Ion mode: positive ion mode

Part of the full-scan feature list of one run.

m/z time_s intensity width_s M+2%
110.017 583 4.9e1 4 -
115.960 583 2.6e1 5 -
130.968 583 7.6e1 9 -
128.952 584 8.7e1 27 -
144.982 584 1.1e1 5 -
111.521 584 3.5e1 11 -
117.964 585 1.6e1 6 -
153.004 585 8.1e0 6 -
275.886 585 6.1e0 3 -
139.025 585 5.1e0 3 -
125.958 585 4.1e0 5 -
100.010 586 1.2e1 3 -
117.954 586 1.5e1 5 -
171.990 586 1.2e1 7 -
169.975 587 2.0e1 6 -
131.929 587 7.1e0 5 -
141.961 588 8.4e1 7 -
101.511 588 6.1e0 4 -
275.190 589 1.3e1 4 -
113.014 589 1.8e1 5 -
101.008 589 6.1e0 3 -
102.033 590 7.4e0 4 -
110.526 591 8.1e0 5 -
115.965 592 3.2e1 9 -
114.977 592 1.1e1 4 -
117.962 592 2.1e1 4 -
303.893 594 1.8e1 4 -
165.988 594 1.6e1 3 -
184.987 594 3.9e1 4 -
131.948 594 4.4e0 4 -
188.951 594 3.0e0 5 -
113.965 596 9.0e1 40 -
199.996 596 9.8e0 4 -
241.883 597 3.3e1 6 -
110.517 597 8.7e0 3 -
101.006 597 8.1e0 4 -
186.962 598 7.4e1 10 -
258.878 598 2.0e1 6 -
144.987 598 1.0e1 5 -
163.989 598 6.7e0 5 -
130.966 599 7.3e1 8 -
111.982 599 3.0e1 5 -
167.974 600 4.2e0 3 -
139.990 601 5.6e1 15 -
415.212 601 4.7e1 5 -
113.019 601 1.7e1 5 -
282.906 601 1.3e1 5 -
141.963 602 8.6e1 4 -
100.005 602 9.1e0 3 -
102.029 604 5.1e0 6 -
169.978 605 2.1e1 4 -
213.883 605 8.0e0 5 -
190.972 605 3.0e0 4 -
143.962 606 3.2e1 7 -
241.884 607 4.9e1 7 -
117.960 607 1.5e1 4 -
158.006 607 1.1e1 3 -
111.519 608 3.2e1 18 -
143.955 608 2.2e1 5 -
112.964 608 2.1e1 4 -
141.964 608 9.5e1 8 -
100.508 608 4.2e1 26 -
114.078 608 8.1e0 6 -
101.068 609 1.4e1 6 -
415.201 610 3.8e1 4 -
199.988 611 6.9e0 5 -
112.955 611 1.9e1 6 -
154.991 612 3.1e1 3 -
100.007 612 1.0e1 4 -
147.960 612 6.5e0 7 -
447.255 612 6.1e0 3 -
159.972 613 2.1e1 3 -
660.339 613 1.6e1 4 -
366.150 613 3.9e1 4 -
261.227 613 3.2e1 3 -
154.995 613 2.6e1 2 -
165.990 613 2.2e1 9 -
101.504 613 1.1e1 7 -
573.222 613 6.1e0 3 -
109.020 613 4.1e0 3 -
695.401 614 3.3e1 4 -
704.865 614 5.1e0 5 -
186.960 615 7.1e1 5 -
112.960 615 2.1e1 5 -
498.351 615 1.2e1 3 -
185.996 615 4.1e0 6 -
779.268 615 7.5e0 7 -
112.012 616 9.2e1 3 -
100.506 616 3.5e1 5 -
701.352 616 1.9e1 3 -
570.250 616 1.3e1 6 -
149.951 616 7.4e0 8 -
101.509 616 6.1e0 4 -
102.506 616 3.0e0 3 -
659.355 616 5.8e1 13 -
731.287 616 4.5e1 8 -
182.989 616 3.0e1 4 -
113.014 616 1.9e1 10 -
337.262 616 6.1e0 4 -
130.969 617 7.9e1 21 -
184.985 617 3.5e1 4 -
145.005 617 3.0e0 4 -
335.259 618 3.9e1 3 -
127.971 618 6.1e0 5 -
186.963 618 8.1e1 5 -
139.987 618 4.7e1 5 -
100.510 619 3.9e1 3 -
114.970 619 1.2e1 5 -
115.968 619 3.5e1 15 -
677.410 619 1.9e1 4 -
337.247 619 8.1e0 5 -
258.888 620 2.6e1 4 -
110.511 620 7.1e0 5 -
241.890 620 4.7e1 4 -
154.992 620 3.6e1 5 -
731.303 621 4.6e1 6 -
452.228 622 1.3e1 4 -
570.243 622 4.1e0 4 -
113.964 623 7.9e1 8 -
171.991 623 1.6e1 6 -
733.277 623 1.3e1 5 -
633.302 623 4.1e0 5 -
144.982 623 1.2e1 4 -
140.998 624 2.8e1 2 -
109.020 624 4.5e0 3 -
139.990 624 4.9e1 4 -
184.988 624 4.4e1 15 -
368.139 624 2.2e1 4 -
615.332 624 8.1e0 4 -
110.019 625 4.7e1 15 -
182.979 626 2.3e1 5 -
146.968 626 5.1e0 5 -
497.305 627 5.6e1 7 -
111.522 627 3.3e1 8 -
572.228 627 9.1e0 7 -
261.223 627 3.9e1 12 -
169.981 627 2.7e1 4 -
100.011 627 1.2e1 2 -
109.517 627 5.1e0 4 -
476.269 628 9.2e1 4 -
731.291 628 7.9e1 7 -
368.127 628 2.3e1 3 -
113.013 628 2.0e1 4 -
140.994 628 1.8e1 3 -
141.015 628 7.6e0 3 -
110.516 628 6.1e0 6 -
156.988 628 2.4e1 5 -
101.508 628 1.4e1 3 -
628.324 628 4.1e0 5 -
115.963 629 3.2e1 14 -
138.997 629 1.0e1 8 -
101.078 629 6.5e0 2 -
753.362 629 6.1e0 4 -
112.515 630 1.5e1 3 -
176.967 630 8.1e0 5 -
113.967 631 7.6e1 3 -
153.975 631 1.0e1 8 -
129.957 632 6.2e0 2 -
169.976 633 2.4e1 3 -
139.990 633 5.8e1 12 -
241.886 633 4.6e1 8 -
113.015 633 1.7e1 4 -
497.331 633 1.1e1 4 -
139.003 633 6.9e0 5 -
520.278 634 7.8e1 4 -
159.963 634 1.4e1 3 -
101.506 634 6.2e0 3 -
111.516 635 3.2e1 4 -
112.516 635 2.0e1 7 -
141.003 635 1.9e1 6 -
275.203 635 1.4e1 3 -
730.272 635 5.1e1 5 -
100.507 635 3.9e1 17 -
279.125 635 3.0e0 7 -
186.964 636 7.7e1 10 -
694.380 636 6.3e1 7 -
109.519 636 8.1e0 5 -
184.989 636 4.1e1 5 -
568.247 636 6.1e0 4 -
187.984 636 5.1e0 6 -
145.947 637 2.5e1 4 -
169.980 637 2.1e1 5 -
159.971 637 1.8e1 4 -
199.987 637 8.1e0 4 -
515.305 637 9.1e0 5 -
572.251 638 5.1e0 5 -
144.979 638 1.5e1 6 -
102.094 638 5.9e0 4 -
122.963 638 4.3e0 5 -
128.953 639 6.8e1 32 -
731.281 639 2.9e1 4 -
100.009 639 1.2e1 7 -
101.082 639 4.1e0 4 -
102.028 639 4.1e0 2 -
114.970 640 1.3e1 5 -
110.525 640 6.5e0 4 -
490.302 640 3.0e0 5 -
241.888 640 3.8e1 4 -
113.018 640 1.7e1 7 -
700.335 641 2.9e1 5 -
521.268 641 8.1e0 3 -
145.949 642 1.8e1 3 -
159.971 642 1.6e1 8 -
699.352 642 7.5e1 5 -
359.248 642 5.1e0 3 -
335.259 643 5.2e1 3 -
112.520 643 2.3e1 6 -
101.505 643 6.1e0 10 -
595.278 644 2.0e1 5 -
476.281 645 6.4e1 7 -
258.887 645 2.0e1 5 -
259.878 645 8.1e0 2 -
100.508 645 4.7e1 8 -
101.008 645 8.7e0 6 -
143.959 646 3.4e1 5 -
130.969 647 6.8e1 15 -
540.260 647 8.1e0 7 -
102.089 647 7.1e0 3 -
1016.529 647 4.1e0 3 -
111.521 647 4.1e1 19 -
154.994 647 3.5e1 7 -
127.964 647 7.0e0 7 -
111.977 648 2.3e1 8 -
100.005 648 1.1e1 6 -
112.516 649 2.6e1 8 -
182.986 650 3.5e1 4 -
114.969 651 1.3e1 5 -
155.979 652 6.1e0 6 -
101.072 652 9.1e0 4 -
109.520 652 7.1e0 9 -
174.955 652 6.1e0 5 -
125.961 653 5.1e0 4 -
144.988 653 8.1e0 3 -
351.137 653 8.1e0 7 -
142.985 654 1.4e1 2 -
140.996 654 2.5e1 4 -
124.957 654 7.1e0 4 -
113.965 655 8.7e1 29 -
139.032 655 7.3e0 5 -
262.856 655 6.4e0 4 -
165.992 655 2.1e1 3 -
153.983 655 1.5e1 6 -
146.970 655 6.1e0 5 -
648.152 655 4.1e0 4 -
110.017 656 5.0e1 21 -
115.966 656 3.3e1 10 -
171.983 656 8.1e0 5 -
223.987 657 1.3e1 3 -
145.948 657 1.6e1 4 -
139.027 657 1.4e1 4 -
337.282 658 9.1e0 3 -
172.010 658 7.6e0 6 -
114.970 659 1.2e1 4 -
159.955 659 1.0e1 5 -
317.211 660 1.0e1 4 -
408.786 660 3.0e0 2 -
128.955 660 6.4e1 10 -
303.886 660 1.8e1 4 -
167.995 660 7.1e0 5 -
153.017 660 4.8e0 6 -
242.887 661 1.4e1 6 -
111.979 661 2.6e1 7 -
117.933 661 5.1e0 7 -
170.979 662 7.6e0 4 -
208.969 662 3.0e0 5 -
156.964 662 7.2e0 3 -
110.018 663 5.0e1 3 -
184.983 663 3.8e1 5 -
101.961 663 4.1e0 6 -
141.966 664 9.3e1 4 -
110.519 664 9.1e0 4 -
701.383 664 9.1e0 4 -
184.988 664 4.2e1 9 -
113.013 664 2.5e1 5 -
117.959 664 1.7e1 5 -
139.990 665 7.2e1 45 -
166.990 665 3.0e0 5 -
130.967 665 6.1e1 5 -
146.973 666 8.4e0 5 -
186.968 666 7.6e1 4 -
102.024 666 6.1e0 3 -
110.016 668 5.9e1 12 -
141.000 668 2.3e1 4 -
112.963 668 1.8e1 4 -
127.967 668 8.1e0 3 -
125.970 668 1.2e1 6 -
479.290 669 9.4e1 7 -
109.018 669 6.1e0 5 -
578.246 669 5.1e0 5 -
111.978 669 2.5e1 8 -
117.955 669 1.4e1 6 -
142.998 669 1.2e1 8 -
138.990 669 1.0e1 9 -
335.169 669 9.1e0 5 -
481.342 669 6.1e0 5 -
182.976 670 4.6e1 22 -
154.990 671 4.5e1 4 -
102.026 671 8.1e0 5 -
126.974 671 6.8e0 6 -
101.504 671 6.4e0 8 -
113.964 671 7.3e1 32 -
619.245 671 2.6e1 3 -
187.962 671 6.1e0 5 -
101.015 672 8.8e0 4 -
141.962 673 8.7e1 12 -
113.014 673 1.9e1 5 -
169.984 673 1.9e1 5 -
523.356 673 1.6e1 4 -
101.509 673 1.0e1 8 -
143.993 673 7.9e0 5 -
178.986 673 6.2e0 6 -
143.958 673 3.7e1 8 -
130.967 674 4.0e1 3 -
241.889 674 4.2e1 3 -
142.987 674 1.4e1 5 -
140.996 675 2.7e1 9 -
179.010 675 7.1e0 5 -
619.257 675 2.5e1 5 -
243.875 675 1.1e1 5 -
103.967 675 3.0e0 6 -
537.295 676 7.0e1 2 -
165.991 676 1.7e1 4 -
334.247 676 8.0e1 4 -
186.964 676 7.0e1 4 -
337.274 676 3.1e1 2 -
169.978 676 2.5e1 4 -
1009.500 676 8.8e0 3 -
100.007 677 1.3e1 5 -
130.966 677 4.8e1 4 -
353.268 678 8.2e1 6 -
497.308 678 2.9e1 6 -
505.256 680 7.4e1 5 -
128.953 680 6.5e1 18 -
117.961 680 1.7e1 6 -
125.974 680 7.1e0 4 -
337.270 680 5.0e1 5 -
163.993 680 9.7e0 7 -
466.123 680 5.1e0 4 -
527.234 681 8.1e1 10 -
100.009 681 1.4e1 3 -
505.243 682 8.1e1 6 -
112.515 682 1.9e1 8 -
543.365 682 1.0e1 5 -
335.252 682 3.0e1 3 -
114.009 682 6.1e0 5 -
100.508 683 4.8e1 40 -
461.201 683 1.2e1 4 -
108.961 683 6.1e0 4 -
166.985 683 5.2e0 5 -
126.958 684 1.2e1 3 -
113.017 684 3.2e1 5 -
115.963 684 2.9e1 10 -
278.641 684 1.0e1 4 -
1009.483 684 9.1e0 5 -
110.017 686 5.1e1 10 -
125.970 686 1.4e1 4 -
487.245 686 6.4e1 12 -
154.987 686 3.6e1 8 -
110.514 687 8.9e0 3 -
527.228 687 7.1e1 9 -
497.310 687 3.6e1 4 -
112.518 687 2.1e1 6 -
166.000 687 1.5e1 3 -
101.016 687 9.1e0 4 -
102.093 687 7.1e0 6 -
140.991 688 2.5e1 5 -
558.156 688 4.1e1 4 -
469.216 688 4.0e1 3 -
144.985 688 8.8e0 3 -
223.992 689 2.3e1 5 -
113.967 689 8.0e1 6 -
137.963 691 1.3e1 4 -
124.963 691 1.0e1 5 -
184.989 691 5.3e1 17 -
258.886 691 1.6e1 4 -
112.963 691 1.2e1 4 -
217.881 692 7.1e0 4 -
213.879 692 5.1e0 5 -
632.191 693 4.1e1 6 -
597.317 693 6.5e0 4 -
537.294 694 7.8e1 4 -
354.277 694 3.6e1 5 -
100.008 694 1.5e1 3 -
635.196 695 4.5e1 6 -
111.522 695 3.6e1 4 -
108.961 695 6.1e0 5 -
633.200 695 5.3e1 9 -
412.202 696 1.1e1 6 -
487.233 697 4.8e1 3 -
563.185 697 1.4e1 4 -
126.965 697 1.3e1 3 -
241.880 698 3.3e1 4 -
112.518 698 2.5e1 6 -
125.960 698 8.8e0 3 -
111.519 699 4.2e1 21 -
596.310 699 2.6e1 4 -
101.070 699 1.9e1 5 -
171.988 699 1.4e1 5 -
139.988 699 6.9e1 4 -
169.979 699 1.7e1 4 -
